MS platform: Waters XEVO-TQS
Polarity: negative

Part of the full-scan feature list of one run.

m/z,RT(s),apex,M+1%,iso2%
479.491,19,3.3e6,-,-
150.445,19,2.9e6,-,-
451.582,21,2.8e6,-,-
479.235,24,3.4e6,-,-
281.237,24,2.1e6,-,-
207.872,26,2.7e6,-,-
62.283,29,2.9e6,-,-
280.853,29,1.9e6,-,-
61.515,32,3.1e6,-,-
292.633,37,1.2e7,-,-
256.590,42,1.4e7,-,-
121.314,42,1.3e7,-,-
256.847,42,7.3e6,-,-
299.162,42,5.9e6,-,-
201.022,45,1.1e7,-,-
201.086,45,9.8e6,-,-
201.150,45,8.7e6,-,-
200.894,45,8.6e6,-,-
201.214,45,8.4e6,-,-
200.765,45,7.4e6,-,-
201.278,45,6.8e6,-,-
292.505,45,4.1e6,-,-
212.353,47,1.3e7,-,-
216.386,47,1.3e7,-,-
212.289,47,1.3e7,-,-
224.005,47,1.0e7,-,-
303.644,47,7.8e6,-,-
303.708,47,7.7e6,-,-
303.836,47,7.6e6,-,-
303.259,47,6.8e6,-,-
221.892,47,6.7e6,-,-
221.444,47,6.5e6,-,-
301.659,47,6.1e6,-,-
212.225,47,5.9e6,-,-
221.252,47,5.5e6,-,-
294.617,47,5.4e6,-,-
221.380,47,5.3e6,-,-
305.756,47,5.0e6,-,-
301.723,47,4.9e6,-,-
305.308,47,4.6e6,-,-
305.372,47,4.6e6,-,-
305.884,47,4.2e6,-,-
223.877,50,1.1e7,-,-
314.718,50,9.2e6,-,-
221.764,50,8.0e6,-,-
303.772,50,7.3e6,-,-
303.387,50,7.0e6,-,-
294.297,50,6.7e6,-,-
303.323,50,6.6e6,-,-
314.398,50,6.4e6,-,-
294.745,50,6.4e6,-,-
294.809,50,6.2e6,-,-
314.462,50,5.7e6,-,-
305.692,50,5.5e6,-,-
303.900,50,5.5e6,-,-
295.001,50,5.4e6,-,-
305.436,50,5.3e6,-,-
301.915,50,5.0e6,-,-
305.564,50,4.9e6,-,-
301.595,50,4.9e6,-,-
294.361,50,4.5e6,-,-
301.851,50,4.4e6,-,-
304.028,50,4.0e6,-,-
305.820,50,3.7e6,-,-
127.717,50,3.1e6,-,-
312.542,54,1.2e7,-,-
312.414,54,1.1e7,-,-
203.262,54,1.1e7,-,-
214.274,54,1.0e7,-,-
207.872,54,1.0e7,-,-
312.094,54,1.0e7,-,-
312.862,54,9.8e6,-,-
207.936,54,9.8e6,-,-
303.516,54,9.6e6,-,-
205.247,54,9.4e6,-,-
314.654,54,8.9e6,-,-
146.859,54,8.5e6,-,-
207.808,54,8.4e6,-,-
314.590,54,8.2e6,-,-
207.744,54,8.2e6,-,-
207.616,54,8.1e6,-,-
303.579,54,7.9e6,-,-
150.701,54,7.8e6,-,-
312.926,54,7.8e6,-,-
314.782,54,7.8e6,-,-
216.322,54,7.6e6,-,-
147.179,54,7.4e6,-,-
303.451,54,7.3e6,-,-
310.429,54,7.0e6,-,-
314.334,54,6.9e6,-,-
314.206,54,6.8e6,-,-
146.539,54,6.7e6,-,-
314.270,54,6.4e6,-,-
298.842,54,6.3e6,-,-
303.195,54,6.3e6,-,-
146.603,54,6.3e6,-,-
314.975,54,6.2e6,-,-
146.667,54,6.1e6,-,-
208.128,54,5.9e6,-,-
207.488,54,5.9e6,-,-
314.142,54,5.7e6,-,-
326.241,54,5.6e6,-,-
226.053,54,5.6e6,-,-
294.425,54,5.3e6,-,-
216.258,54,5.2e6,-,-
298.778,54,5.0e6,-,-
208.192,54,4.9e6,-,-
301.403,54,4.8e6,-,-
294.233,54,4.8e6,-,-
305.116,54,4.7e6,-,-
303.131,54,4.1e6,-,-
225.349,54,3.9e6,-,-
292.312,54,3.9e6,-,-
150.509,54,3.8e6,-,-
305.628,54,3.8e6,-,-
316.703,54,3.4e6,-,-
284.118,57,1.4e7,-,-
178.678,57,1.4e7,-,-
297.306,57,1.3e7,-,-
338.597,57,1.3e7,-,-
339.493,57,1.3e7,-,-
204.223,57,1.3e7,-,-
255.694,57,1.3e7,-,-
62.155,57,1.3e7,-,-
311.518,57,1.2e7,-,-
312.286,57,1.2e7,-,-
297.370,57,1.2e7,-,-
256.014,57,1.2e7,-,-
61.963,57,1.2e7,-,-
179.318,57,1.2e7,-,-
61.771,57,1.2e7,-,-
206.207,57,1.1e7,-,-
296.602,57,1.1e7,-,-
312.158,57,1.1e7,-,-
256.142,57,1.1e7,-,-
256.462,57,1.1e7,-,-
256.206,57,1.1e7,-,-
62.027,57,1.1e7,-,-
312.350,57,1.1e7,-,-
312.734,57,1.0e7,-,-
255.886,57,1.0e7,-,-
151.021,57,1.0e7,-,-
311.582,57,1.0e7,-,-
61.835,57,1.0e7,-,-
62.091,57,9.7e6,-,-
147.051,57,9.6e6,-,-
312.222,57,9.5e6,-,-
116.384,57,9.3e6,-,-
61.707,57,9.3e6,-,-
338.533,57,9.2e6,-,-
312.670,57,9.1e6,-,-
325.665,57,9.0e6,-,-
61.643,57,9.0e6,-,-
150.765,57,9.0e6,-,-
256.398,57,9.0e6,-,-
256.334,57,8.9e6,-,-
146.923,57,8.9e6,-,-
61.899,57,8.8e6,-,-
325.537,57,8.7e6,-,-
312.606,57,8.7e6,-,-
365.035,57,8.6e6,-,-
312.798,57,8.6e6,-,-
365.227,57,8.6e6,-,-
146.987,57,8.6e6,-,-
114.336,57,8.5e6,-,-
296.538,57,8.3e6,-,-
325.729,57,8.1e6,-,-
311.902,57,8.0e6,-,-
255.758,57,7.9e6,-,-
147.115,57,7.6e6,-,-
255.950,57,7.6e6,-,-
325.793,57,7.5e6,-,-
312.030,57,7.4e6,-,-
314.847,57,7.2e6,-,-
325.985,57,7.0e6,-,-
311.710,57,7.0e6,-,-
256.270,57,7.0e6,-,-
339.557,57,6.7e6,-,-
314.526,57,6.6e6,-,-
204.287,57,6.6e6,-,-
326.113,57,6.4e6,-,-
298.970,57,6.2e6,-,-
225.605,57,6.0e6,-,-
364.907,57,5.9e6,-,-
339.941,57,5.7e6,-,-
325.857,57,5.5e6,-,-
310.301,57,5.4e6,-,-
222.020,57,5.4e6,-,-
314.910,57,5.3e6,-,-
315.039,57,5.2e6,-,-
298.650,57,5.1e6,-,-
298.906,57,5.1e6,-,-
310.365,57,5.0e6,-,-
313.054,57,4.9e6,-,-
326.305,57,4.9e6,-,-
296.474,57,4.6e6,-,-
215.298,57,4.3e6,-,-
207.360,57,4.2e6,-,-
298.586,57,4.2e6,-,-
305.244,57,4.2e6,-,-
